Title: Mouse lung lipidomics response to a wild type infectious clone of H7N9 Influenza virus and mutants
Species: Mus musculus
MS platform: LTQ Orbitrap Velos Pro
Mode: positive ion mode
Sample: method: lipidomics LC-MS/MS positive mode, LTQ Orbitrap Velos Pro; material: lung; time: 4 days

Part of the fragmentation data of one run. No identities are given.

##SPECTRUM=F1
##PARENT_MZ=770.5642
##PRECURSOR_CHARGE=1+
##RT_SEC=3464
m/z, intensità
95.086, 46
109.101, 33
146.982, 98
184.073, 1000
341.305, 155
565.519, 46
587.501, 52
629.550, 409

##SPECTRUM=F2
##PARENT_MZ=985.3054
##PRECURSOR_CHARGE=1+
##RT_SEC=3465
m/z, intensità
282.118, 1000
393.652, 374
670.462, 341
741.474, 552
772.804, 572
798.551, 526
814.926, 350
909.963, 482
922.318, 374
925.404, 352
928.001, 584
949.704, 336
967.154, 796
969.205, 573

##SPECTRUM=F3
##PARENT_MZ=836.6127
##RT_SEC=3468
m/z, intensità
184.004, 1000
355.023, 65
357.023, 40
371.051, 61
373.075, 42
431.160, 38
445.088, 50
446.074, 39
447.081, 69
651.530, 790
652.519, 66
776.555, 281
777.539, 120
778.660, 47

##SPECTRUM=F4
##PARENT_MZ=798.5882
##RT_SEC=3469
m/z, intensità
184.006, 235
184.986, 45
655.648, 74
656.672, 169
657.627, 1000
658.297, 44
675.618, 36
738.592, 73
739.562, 76
755.544, 351

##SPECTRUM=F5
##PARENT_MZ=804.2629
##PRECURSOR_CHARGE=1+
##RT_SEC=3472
m/z, intensità
237.008, 200
754.627, 107
755.250, 1000

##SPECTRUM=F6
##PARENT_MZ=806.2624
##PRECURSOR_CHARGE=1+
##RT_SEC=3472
m/z, intensità
163.060, 36
184.073, 145
237.079, 1000
238.080, 266
239.076, 256
311.098, 57
313.096, 31

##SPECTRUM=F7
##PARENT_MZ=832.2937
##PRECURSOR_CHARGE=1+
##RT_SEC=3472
m/z, intensità
146.982, 467
149.045, 54
184.073, 761
221.084, 62
237.079, 151
281.051, 41
299.062, 70
341.305, 76
355.071, 132
415.035, 42
627.535, 124
648.567, 50
649.515, 1000
773.505, 109

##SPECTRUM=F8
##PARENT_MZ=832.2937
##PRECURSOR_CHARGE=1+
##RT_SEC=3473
m/z, intensità
184.003, 30
280.952, 33
355.031, 102
647.604, 30
649.557, 160
755.205, 161
772.529, 122
773.530, 1000
814.761, 34

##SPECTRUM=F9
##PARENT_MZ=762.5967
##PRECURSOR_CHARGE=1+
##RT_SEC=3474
m/z, intensità
184.006, 1000
184.977, 250
185.960, 72
663.482, 181
762.593, 42

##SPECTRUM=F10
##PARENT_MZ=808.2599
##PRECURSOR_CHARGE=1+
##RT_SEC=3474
m/z, intensità
146.982, 186
163.061, 34
184.073, 426
185.076, 37
237.079, 1000
238.080, 459
239.076, 704
240.077, 145
241.073, 67
311.099, 42
313.096, 57
603.534, 76
625.516, 175
749.511, 44

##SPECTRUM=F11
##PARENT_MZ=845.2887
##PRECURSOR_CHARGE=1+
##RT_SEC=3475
m/z, intensità
183.986, 387
503.090, 67
564.646, 39
653.547, 36
661.658, 122
663.728, 154
704.605, 52
705.641, 1000
786.680, 281
787.595, 648
802.515, 68
803.716, 51
827.794, 40
828.774, 82

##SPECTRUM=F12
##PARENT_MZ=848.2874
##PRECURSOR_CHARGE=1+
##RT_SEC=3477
m/z, intensità
183.999, 1000
503.264, 193
664.728, 109
706.708, 226
707.771, 427
725.206, 95
758.213, 107
771.316, 321
784.739, 107
788.615, 674
789.470, 468
799.393, 171
803.055, 99
830.800, 262

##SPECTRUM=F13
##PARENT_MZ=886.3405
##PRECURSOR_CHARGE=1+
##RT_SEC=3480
m/z, intensità
184.043, 118
283.008, 116
504.247, 130
601.484, 144
627.673, 207
746.005, 121
826.333, 211
827.611, 1000
828.568, 188
842.598, 147
851.830, 126
855.670, 107
868.839, 518
869.824, 369

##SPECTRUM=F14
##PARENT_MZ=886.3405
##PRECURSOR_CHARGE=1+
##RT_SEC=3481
m/z, intensità
602.348, 135
701.634, 245
703.633, 113
731.742, 97
745.338, 85
798.662, 189
799.638, 146
825.878, 409
826.693, 1000
827.582, 382
843.671, 132
867.760, 358
868.748, 755
869.916, 119

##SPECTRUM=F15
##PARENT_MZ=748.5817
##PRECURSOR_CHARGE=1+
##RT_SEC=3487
m/z, intensità
184.020, 1000
364.250, 121
385.255, 51
605.591, 81
606.598, 112
607.584, 800
608.334, 31
730.585, 33

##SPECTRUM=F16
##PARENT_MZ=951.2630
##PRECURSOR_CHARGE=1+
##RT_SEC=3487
m/z, intensità
353.206, 366
365.372, 314
563.963, 322
682.125, 377
687.731, 314
772.175, 381
775.807, 416
789.718, 358
823.986, 417
827.918, 1000
877.656, 577
890.965, 348
919.633, 919
932.909, 327

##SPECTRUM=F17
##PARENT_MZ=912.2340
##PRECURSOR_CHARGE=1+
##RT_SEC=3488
m/z, intensità
149.045, 230
281.052, 245
285.010, 401
286.010, 238
287.006, 370
299.061, 407
301.058, 356
343.017, 273
355.070, 612
356.071, 677
357.068, 1000
358.068, 315
359.035, 261
361.026, 365

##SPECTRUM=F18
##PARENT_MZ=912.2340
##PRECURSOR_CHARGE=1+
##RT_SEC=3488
m/z, intensità
281.069, 496
283.030, 391
341.026, 413
343.026, 446
356.103, 376
357.078, 751
371.092, 505
372.120, 444
373.124, 881
431.129, 596
446.138, 553
447.140, 1000
448.129, 543
449.178, 487

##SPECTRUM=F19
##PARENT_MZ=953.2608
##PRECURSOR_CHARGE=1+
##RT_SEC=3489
m/z, intensità
246.195, 189
267.007, 236
341.356, 254
355.988, 234
683.281, 193
805.732, 159
807.739, 198
835.665, 164
893.653, 254
894.477, 201
895.398, 275
907.744, 295
934.889, 203
935.962, 1000

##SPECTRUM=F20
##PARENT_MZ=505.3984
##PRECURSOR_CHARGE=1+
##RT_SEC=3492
m/z, intensità
221.063, 167
223.127, 131
280.997, 521
282.010, 351
283.018, 792
343.081, 133
417.161, 306
445.475, 128
447.353, 138
459.525, 115
460.270, 269
487.430, 1000
488.400, 119
489.147, 135

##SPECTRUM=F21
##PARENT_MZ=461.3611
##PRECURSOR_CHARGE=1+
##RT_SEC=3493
m/z, intensità
83.075, 44
85.102, 220
99.107, 329
113.155, 53
141.027, 662
148.988, 85
155.042, 537
289.076, 1000
303.159, 795
307.161, 356
321.224, 300
401.032, 32
443.345, 269
444.417, 39

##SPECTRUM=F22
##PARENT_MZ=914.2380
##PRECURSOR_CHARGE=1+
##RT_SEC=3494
m/z, intensità
283.016, 554
343.002, 596
357.154, 769
358.016, 543
359.042, 508
372.044, 479
373.064, 940
374.071, 607
375.060, 560
431.103, 583
433.106, 507
447.126, 871
448.200, 727
449.100, 1000

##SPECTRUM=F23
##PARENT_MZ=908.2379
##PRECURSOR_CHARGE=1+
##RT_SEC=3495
m/z, intensità
149.045, 105
223.063, 148
225.043, 101
266.998, 55
281.051, 259
285.009, 402
299.062, 313
341.018, 230
355.069, 1000
359.028, 375
371.102, 44
429.087, 85

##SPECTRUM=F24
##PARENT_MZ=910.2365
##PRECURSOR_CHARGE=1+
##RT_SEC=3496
m/z, intensità
149.045, 157
223.063, 223
281.051, 264
285.009, 476
299.060, 272
341.020, 264
343.014, 137
355.069, 1000
356.070, 530
357.067, 534
359.029, 316
360.026, 137
361.027, 193
429.086, 126

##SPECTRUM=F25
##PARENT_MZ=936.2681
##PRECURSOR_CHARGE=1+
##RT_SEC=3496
m/z, intensità
223.126, 260
267.002, 180
281.094, 628
341.132, 461
355.095, 1000
371.169, 922
415.104, 231
429.156, 210
445.132, 644
519.208, 486
639.275, 246
675.711, 123
918.519, 253
920.101, 163

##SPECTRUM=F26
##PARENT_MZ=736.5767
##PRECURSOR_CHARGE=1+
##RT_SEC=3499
m/z, intensità
125.000, 61
184.073, 1000
185.077, 250
186.078, 106

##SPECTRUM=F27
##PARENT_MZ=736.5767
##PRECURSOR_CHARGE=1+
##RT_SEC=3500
m/z, intensità
184.000, 1000
184.991, 270
186.002, 125
736.582, 36

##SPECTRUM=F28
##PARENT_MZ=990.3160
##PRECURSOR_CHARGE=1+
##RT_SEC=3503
m/z, intensità
652.372, 264
734.716, 279
757.799, 260
833.737, 335
860.024, 246
860.985, 234
898.887, 234
915.612, 447
916.802, 299
927.920, 308
931.319, 288
931.934, 242
958.642, 241
973.526, 1000

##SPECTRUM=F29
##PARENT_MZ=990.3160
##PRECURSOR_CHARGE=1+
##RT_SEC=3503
m/z, intensità
706.287, 325
712.179, 198
808.710, 296
849.626, 211
867.014, 195
895.177, 216
908.786, 414
926.892, 287
929.896, 283
930.762, 373
934.610, 270
954.066, 190
972.067, 881
973.026, 1000

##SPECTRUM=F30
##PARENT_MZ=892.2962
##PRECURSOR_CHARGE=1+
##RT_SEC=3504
m/z, intensità
355.052, 620
356.020, 536
372.087, 308
429.013, 429
430.172, 450
444.997, 497
446.010, 535
503.109, 328
504.200, 356
520.163, 328
578.174, 341
808.641, 389
816.234, 1000
875.715, 271

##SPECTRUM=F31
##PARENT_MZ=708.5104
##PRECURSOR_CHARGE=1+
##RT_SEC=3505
m/z, intensità
184.073, 93
439.203, 45
495.266, 614
551.328, 1000
607.391, 652
663.453, 146

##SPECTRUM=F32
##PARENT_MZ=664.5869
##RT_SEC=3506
m/z, intensità
551.448, 36
552.389, 115
607.566, 155
608.443, 1000
609.320, 31

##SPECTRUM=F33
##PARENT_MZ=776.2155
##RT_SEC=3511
m/z, intensità
184.073, 531
185.077, 71
237.079, 1000
238.080, 252
239.076, 268
311.098, 52
385.274, 69

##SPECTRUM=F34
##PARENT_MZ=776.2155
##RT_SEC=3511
m/z, intensità
184.041, 191
237.043, 1000
238.082, 595
239.052, 340
311.056, 121
355.055, 229
357.103, 154
372.214, 148
373.177, 126
385.242, 278
392.304, 715
732.627, 116
733.726, 128
758.568, 130

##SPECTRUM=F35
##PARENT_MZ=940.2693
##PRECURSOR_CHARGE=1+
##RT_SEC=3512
m/z, intensità
252.920, 567
280.894, 674
342.991, 518
357.148, 672
432.110, 725
433.309, 630
447.200, 823
506.440, 600
669.031, 454
711.664, 457
824.819, 439
891.202, 1000
921.922, 690
923.405, 656

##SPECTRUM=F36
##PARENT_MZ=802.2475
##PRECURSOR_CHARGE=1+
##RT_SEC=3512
m/z, intensità
184.050, 1000
185.015, 133
237.164, 79
418.426, 270
660.580, 148
661.618, 171
677.609, 175
678.662, 282
679.668, 108
742.701, 80
758.574, 861
759.595, 667
783.911, 143
784.769, 124

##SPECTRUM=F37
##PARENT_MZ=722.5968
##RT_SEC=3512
m/z, intensità
184.073, 1000
185.077, 257
186.078, 114
598.553, 128

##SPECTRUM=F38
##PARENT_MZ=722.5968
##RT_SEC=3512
m/z, intensità
184.002, 1000
184.973, 320
185.956, 134
598.550, 529

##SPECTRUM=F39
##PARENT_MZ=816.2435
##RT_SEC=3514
m/z, intensità
184.022, 1000
185.049, 159
186.087, 107
432.294, 66
629.607, 49
630.587, 133
631.605, 435
675.661, 187
756.569, 94
757.578, 631
772.674, 84
773.670, 226
797.724, 218
798.705, 208

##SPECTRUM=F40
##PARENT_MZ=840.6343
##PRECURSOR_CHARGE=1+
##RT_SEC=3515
m/z, intensità
183.965, 804
184.964, 162
186.049, 45
655.569, 1000
780.701, 36
781.586, 44

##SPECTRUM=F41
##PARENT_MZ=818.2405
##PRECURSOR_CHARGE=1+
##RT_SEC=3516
m/z, intensità
120.966, 220
125.000, 51
146.982, 164
164.008, 205
184.073, 1000
185.077, 52
655.566, 61
677.548, 109

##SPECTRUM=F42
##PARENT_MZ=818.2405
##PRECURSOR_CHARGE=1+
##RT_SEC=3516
m/z, intensità
184.054, 116
633.642, 146
677.635, 627
695.706, 65
758.594, 123
759.600, 1000
760.575, 34
774.653, 54
775.603, 733
800.750, 43

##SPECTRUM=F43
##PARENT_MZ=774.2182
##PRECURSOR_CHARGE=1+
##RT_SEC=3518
m/z, intensità
183.998, 89
207.019, 78
237.029, 1000
266.928, 33
311.036, 150
355.041, 167
371.056, 224
385.082, 57
429.073, 88
459.100, 77
503.052, 34
731.514, 47

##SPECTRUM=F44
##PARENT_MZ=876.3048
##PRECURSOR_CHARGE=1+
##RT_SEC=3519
m/z, intensità
184.044, 204
281.059, 200
341.083, 247
355.077, 602
371.185, 583
429.116, 231
445.186, 464
519.209, 199
577.364, 203
815.619, 388
816.679, 565
817.617, 1000
857.758, 499
858.726, 583

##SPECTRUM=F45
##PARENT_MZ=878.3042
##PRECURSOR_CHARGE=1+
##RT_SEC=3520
m/z, intensità
355.090, 369
371.215, 266
373.178, 287
429.091, 229
431.055, 225
445.173, 370
447.080, 297
796.651, 343
815.141, 303
817.649, 315
818.621, 1000
819.610, 424
859.777, 506
860.750, 293

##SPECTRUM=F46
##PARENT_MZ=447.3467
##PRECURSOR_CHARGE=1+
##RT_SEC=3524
m/z, intensità
85.105, 159
99.063, 148
141.079, 631
148.921, 62
289.065, 1000
307.131, 288
431.070, 60

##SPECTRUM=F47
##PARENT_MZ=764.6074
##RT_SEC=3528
m/z, intensità
184.073, 1000
185.077, 244
186.078, 100
764.609, 34

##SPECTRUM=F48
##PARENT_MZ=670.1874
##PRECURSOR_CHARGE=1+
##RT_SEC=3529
m/z, intensità
149.045, 322
221.085, 336
225.043, 290
239.095, 166
281.052, 139
283.264, 113
285.010, 239
299.062, 161
312.298, 96
341.018, 688
355.070, 497
359.029, 1000
400.985, 120
429.089, 236

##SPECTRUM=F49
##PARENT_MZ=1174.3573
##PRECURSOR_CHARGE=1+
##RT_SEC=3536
m/z, intensità
267.050, 137
281.084, 395
282.029, 111
341.045, 260
355.133, 1000
356.028, 422
371.114, 218
429.147, 766
430.058, 738
445.266, 173
503.067, 536
504.124, 158
577.141, 94
1112.360, 316

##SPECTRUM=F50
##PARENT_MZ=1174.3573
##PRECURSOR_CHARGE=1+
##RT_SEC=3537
m/z, intensità
267.035, 99
281.018, 248
325.085, 90
340.968, 315
355.003, 802
371.082, 145
429.087, 1000
445.085, 119
503.074, 434
519.210, 50
577.016, 88
873.325, 93
1110.797, 148
1111.448, 380

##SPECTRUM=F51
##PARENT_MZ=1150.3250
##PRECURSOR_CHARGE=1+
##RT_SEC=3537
m/z, intensità
281.065, 59
341.063, 45
355.094, 126
356.156, 64
357.060, 131
358.064, 71
429.131, 139
430.126, 119
431.175, 166
432.105, 55
505.221, 93
1099.134, 72
1114.421, 257
1115.291, 1000

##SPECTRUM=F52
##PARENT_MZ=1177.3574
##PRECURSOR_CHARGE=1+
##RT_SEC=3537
m/z, intensità
281.046, 500
341.063, 246
341.981, 376
355.079, 981
356.093, 654
357.186, 535
429.174, 669
430.104, 1000
431.154, 710
432.068, 436
504.252, 343
506.201, 290
1113.622, 460
1114.376, 559

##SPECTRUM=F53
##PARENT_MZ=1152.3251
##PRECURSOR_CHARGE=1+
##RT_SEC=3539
m/z, intensità
98.045, 320
116.887, 363
128.031, 1000
128.143, 795
194.035, 333
580.512, 315
1042.887, 407

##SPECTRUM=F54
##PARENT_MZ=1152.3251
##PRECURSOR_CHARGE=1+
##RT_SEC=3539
m/z, intensità
342.980, 8
355.087, 14
357.101, 24
357.928, 12
429.041, 13
430.137, 11
431.181, 25
432.089, 16
507.166, 7
1101.328, 10
1115.803, 13
1116.613, 22
1117.326, 151
1152.342, 1000

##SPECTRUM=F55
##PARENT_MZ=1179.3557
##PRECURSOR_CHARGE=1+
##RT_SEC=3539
m/z, intensità
282.994, 313
343.033, 391
354.990, 524
356.011, 513
357.053, 631
358.087, 364
429.066, 679
430.041, 557
431.094, 471
432.072, 839
447.086, 294
505.104, 416
506.193, 320
1116.420, 1000

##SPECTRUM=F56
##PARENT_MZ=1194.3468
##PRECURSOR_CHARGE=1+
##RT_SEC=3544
m/z, intensità
563.131, 390
568.389, 328
610.367, 273
813.978, 406
833.749, 355
1046.216, 453
1052.774, 400
1115.034, 286
1161.994, 310
1175.913, 482
1176.872, 417
1178.169, 878
1179.263, 442
1194.359, 1000

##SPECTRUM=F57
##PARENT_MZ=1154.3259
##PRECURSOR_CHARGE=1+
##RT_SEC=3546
m/z, intensità
110.041, 159
128.143, 1000
275.925, 162
353.724, 189
403.013, 152
453.990, 144
577.800, 180
593.635, 138
619.674, 163
641.167, 153
871.285, 176
1079.535, 184

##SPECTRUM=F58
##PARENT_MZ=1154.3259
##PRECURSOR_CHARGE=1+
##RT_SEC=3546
m/z, intensità
1119.287, 24
1154.336, 1000

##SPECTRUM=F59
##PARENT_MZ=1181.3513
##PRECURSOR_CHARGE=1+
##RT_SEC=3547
m/z, intensità
342.972, 346
355.122, 330
356.172, 404
357.120, 862
358.963, 572
373.140, 499
374.110, 389
429.176, 315
430.992, 833
432.146, 451
433.151, 509
434.100, 404
1117.704, 316
1118.377, 1000

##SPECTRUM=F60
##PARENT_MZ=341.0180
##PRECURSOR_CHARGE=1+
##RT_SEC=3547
m/z, intensità
91.058, 23
324.987, 769
341.018, 1000

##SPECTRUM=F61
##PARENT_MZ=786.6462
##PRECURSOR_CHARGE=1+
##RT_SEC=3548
m/z, intensità
183.996, 1000
184.986, 93
603.512, 32
726.543, 90
727.509, 286
768.663, 130

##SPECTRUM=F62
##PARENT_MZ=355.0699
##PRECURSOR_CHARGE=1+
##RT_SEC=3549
m/z, intensità
103.088, 186
175.076, 114
266.980, 1000
285.022, 54
337.245, 62
339.050, 54

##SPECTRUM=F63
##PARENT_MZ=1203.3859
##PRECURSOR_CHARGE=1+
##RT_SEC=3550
m/z, intensità
656.472, 292
668.296, 228
762.750, 240
784.807, 198
798.571, 296
807.178, 253
812.049, 1000
823.742, 311
844.705, 193
964.397, 230
991.008, 188
1141.999, 237
1147.846, 171
1186.497, 414

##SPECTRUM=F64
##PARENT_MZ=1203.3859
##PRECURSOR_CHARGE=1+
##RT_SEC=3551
m/z, intensità
530.235, 571
773.854, 834
784.549, 480
785.684, 488
813.425, 415
833.699, 556
902.356, 450
953.720, 485
1049.380, 436
1085.030, 679
1143.412, 489
1173.780, 951
1184.975, 1000
1185.710, 622

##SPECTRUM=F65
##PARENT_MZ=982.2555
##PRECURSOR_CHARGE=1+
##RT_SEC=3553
m/z, intensità
249.021, 94
250.947, 106
266.983, 222
281.056, 765
325.036, 182
340.967, 595
355.045, 1000
371.081, 950
429.085, 609
430.083, 110
431.049, 139
445.102, 973
503.082, 289
519.100, 256

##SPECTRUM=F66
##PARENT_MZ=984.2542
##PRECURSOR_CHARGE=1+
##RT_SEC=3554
m/z, intensità
281.051, 643
283.080, 333
341.065, 391
343.210, 311
355.078, 687
356.143, 359
357.141, 585
371.158, 1000
373.019, 604
429.102, 688
431.116, 322
445.162, 503
447.270, 540
978.806, 379

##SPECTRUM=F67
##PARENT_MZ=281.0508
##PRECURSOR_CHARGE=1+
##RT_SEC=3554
m/z, intensità
254.964, 6
265.020, 110
267.000, 17
281.052, 1000

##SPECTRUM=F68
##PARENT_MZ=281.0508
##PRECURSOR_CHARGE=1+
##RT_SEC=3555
m/z, intensità
155.052, 50
165.044, 46
177.201, 43
205.147, 53
207.121, 117
209.249, 39
221.181, 122
223.104, 98
235.209, 76
238.168, 73
239.078, 41
245.237, 210
263.164, 1000
264.313, 98

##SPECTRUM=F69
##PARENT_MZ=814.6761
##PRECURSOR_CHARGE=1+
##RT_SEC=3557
m/z, intensità
183.998, 1000
184.952, 199
186.048, 99
629.567, 137
673.556, 60
754.604, 103
755.569, 84
756.668, 45
771.569, 101
795.656, 63
796.707, 125
814.668, 51

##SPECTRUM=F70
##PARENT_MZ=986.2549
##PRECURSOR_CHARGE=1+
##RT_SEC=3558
m/z, intensità
281.045, 594
340.981, 518
343.021, 428
355.103, 905
356.138, 572
357.164, 868
371.154, 772
372.269, 394
373.071, 1000
446.227, 380
447.185, 668
448.149, 445
521.234, 419
968.665, 384

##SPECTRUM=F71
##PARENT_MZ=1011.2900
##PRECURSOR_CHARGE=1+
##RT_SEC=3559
m/z, intensità
355.076, 112
400.984, 98
429.084, 115
446.298, 207
447.130, 103
606.057, 102
808.642, 117
900.607, 153
952.101, 238
955.638, 292
956.622, 1000
967.524, 97
994.257, 347
994.998, 176

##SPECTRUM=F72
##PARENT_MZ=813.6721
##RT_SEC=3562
m/z, intensità
184.028, 1000
185.013, 188
186.002, 45
628.580, 76
753.612, 171
754.609, 92
794.740, 68
795.772, 147

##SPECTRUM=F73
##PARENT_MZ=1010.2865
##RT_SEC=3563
m/z, intensità
281.012, 229
324.966, 238
341.078, 486
355.009, 614
371.088, 1000
429.165, 621
445.093, 495
519.126, 427
728.714, 238
787.214, 261
803.080, 334
875.235, 256
991.948, 705
992.821, 572

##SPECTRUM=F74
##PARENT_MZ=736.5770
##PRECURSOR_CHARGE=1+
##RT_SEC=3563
m/z, intensità
125.000, 32
184.073, 1000
185.077, 247
186.078, 113

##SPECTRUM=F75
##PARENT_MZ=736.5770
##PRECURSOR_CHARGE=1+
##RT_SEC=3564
m/z, intensità
184.008, 1000
184.991, 275
186.019, 117

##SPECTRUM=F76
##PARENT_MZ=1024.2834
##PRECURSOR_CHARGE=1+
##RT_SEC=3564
m/z, intensità
234.206, 232
649.671, 315
728.342, 233
743.643, 583
745.767, 376
772.779, 275
786.344, 431
801.737, 393
850.482, 233
855.650, 229
947.126, 283
965.377, 232
994.036, 296
1007.231, 1000

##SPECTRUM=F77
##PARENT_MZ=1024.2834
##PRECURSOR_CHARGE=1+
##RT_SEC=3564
m/z, intensità
387.196, 130
402.185, 310
433.129, 152
563.074, 146
628.611, 146
730.665, 219
743.481, 142
767.433, 238
798.698, 169
808.681, 187
829.487, 369
834.775, 136
1005.987, 561
1006.766, 1000

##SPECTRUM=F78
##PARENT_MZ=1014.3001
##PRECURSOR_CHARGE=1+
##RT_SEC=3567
m/z, intensità
281.105, 148
355.065, 266
371.097, 113
372.206, 108
429.111, 244
430.100, 211
431.100, 269
503.154, 207
504.082, 172
505.122, 150
957.730, 124
965.157, 1000
979.261, 559
996.731, 153

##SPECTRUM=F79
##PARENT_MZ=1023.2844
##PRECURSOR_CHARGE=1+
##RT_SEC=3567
m/z, intensità
445.488, 327
480.440, 311
695.578, 522
816.243, 560
860.732, 890
861.740, 485
878.905, 359
958.815, 330
963.543, 1000
965.208, 315
991.667, 325
1004.956, 746
1005.765, 720
1006.981, 396

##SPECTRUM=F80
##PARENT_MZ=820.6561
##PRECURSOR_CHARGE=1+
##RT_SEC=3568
m/z, intensità
183.957, 810
521.411, 71
635.593, 225
678.777, 178
679.600, 920
743.119, 66
757.547, 145
760.612, 593
761.584, 1000
762.635, 750
776.620, 177
777.552, 531
802.662, 384
803.686, 96

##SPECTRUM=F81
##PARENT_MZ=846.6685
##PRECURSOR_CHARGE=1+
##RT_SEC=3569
m/z, intensità
184.021, 406
562.309, 109
564.362, 97
661.680, 1000
663.625, 84
667.380, 74
705.638, 974
723.675, 72
786.640, 266
787.646, 814
788.755, 102
801.830, 180
803.725, 211
828.709, 290

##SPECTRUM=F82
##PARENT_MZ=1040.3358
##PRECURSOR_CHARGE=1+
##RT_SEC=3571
m/z, intensità
266.999, 103
281.027, 469
324.946, 79
341.026, 257
355.011, 514
371.079, 146
429.077, 1000
445.183, 180
503.136, 875
519.146, 57
651.232, 57
962.677, 113
963.331, 235
977.441, 225

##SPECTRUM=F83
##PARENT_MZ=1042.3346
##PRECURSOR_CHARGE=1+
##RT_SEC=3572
m/z, intensità
280.975, 562
282.040, 462
340.972, 274
355.103, 624
356.049, 322
357.040, 351
429.115, 1000
430.241, 740
431.121, 872
503.183, 699
504.125, 398
505.152, 661
965.262, 850
979.265, 615

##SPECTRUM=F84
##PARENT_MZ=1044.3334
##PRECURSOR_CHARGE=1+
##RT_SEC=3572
m/z, intensità
281.054, 293
282.012, 468
283.007, 282
357.069, 449
430.130, 378
431.144, 1000
432.052, 365
503.165, 425
504.289, 363
505.176, 718
506.159, 279
507.147, 294
967.278, 618
981.423, 430

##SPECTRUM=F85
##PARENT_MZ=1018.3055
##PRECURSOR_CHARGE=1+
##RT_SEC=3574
m/z, intensità
968.752, 805
969.410, 1000

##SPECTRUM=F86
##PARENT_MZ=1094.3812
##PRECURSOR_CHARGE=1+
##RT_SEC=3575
m/z, intensità
605.768, 511
784.537, 518
792.170, 419
822.856, 401
825.752, 342
931.815, 345
1017.698, 736
1034.758, 440
1037.411, 352
1062.671, 563
1065.487, 498
1076.356, 479
1077.017, 1000
1077.672, 389

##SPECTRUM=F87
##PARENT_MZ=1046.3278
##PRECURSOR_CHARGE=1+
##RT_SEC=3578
m/z, intensità
342.033, 223
355.162, 216
357.146, 623
372.441, 222
429.152, 292
430.950, 659
432.142, 448
433.107, 419
447.130, 247
505.177, 322
506.160, 598
507.165, 437
969.246, 1000
983.364, 333

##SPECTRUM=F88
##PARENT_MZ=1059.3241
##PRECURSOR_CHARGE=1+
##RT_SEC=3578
m/z, intensità
402.141, 478
429.095, 331
430.243, 622
433.258, 560
458.311, 353
695.451, 443
720.485, 396
977.804, 499
999.925, 664
1013.996, 318
1022.795, 315
1041.081, 1000
1042.094, 430
1043.243, 389

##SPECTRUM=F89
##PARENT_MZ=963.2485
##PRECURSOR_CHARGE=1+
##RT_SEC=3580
m/z, intensità
309.190, 228
603.310, 203
652.269, 205
685.637, 268
755.598, 250
784.652, 241
811.805, 403
849.744, 268
876.552, 326
903.825, 439
921.029, 269
931.607, 582
945.073, 1000
945.906, 694

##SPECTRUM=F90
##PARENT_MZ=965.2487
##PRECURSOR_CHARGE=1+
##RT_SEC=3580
m/z, intensità
314.112, 231
445.368, 197
491.096, 213
656.844, 246
681.596, 209
758.331, 178
800.283, 231
811.896, 225
836.775, 228
855.878, 237
905.754, 172
907.673, 183
947.078, 888
947.806, 1000

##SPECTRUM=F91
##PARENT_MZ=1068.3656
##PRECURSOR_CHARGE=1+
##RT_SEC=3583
m/z, intensità
474.946, 404
502.401, 277
751.616, 289
785.691, 305
811.692, 452
861.627, 297
875.292, 319
981.281, 394
988.758, 309
1005.817, 596
1010.439, 284
1034.133, 302
1050.998, 1000
1051.946, 563
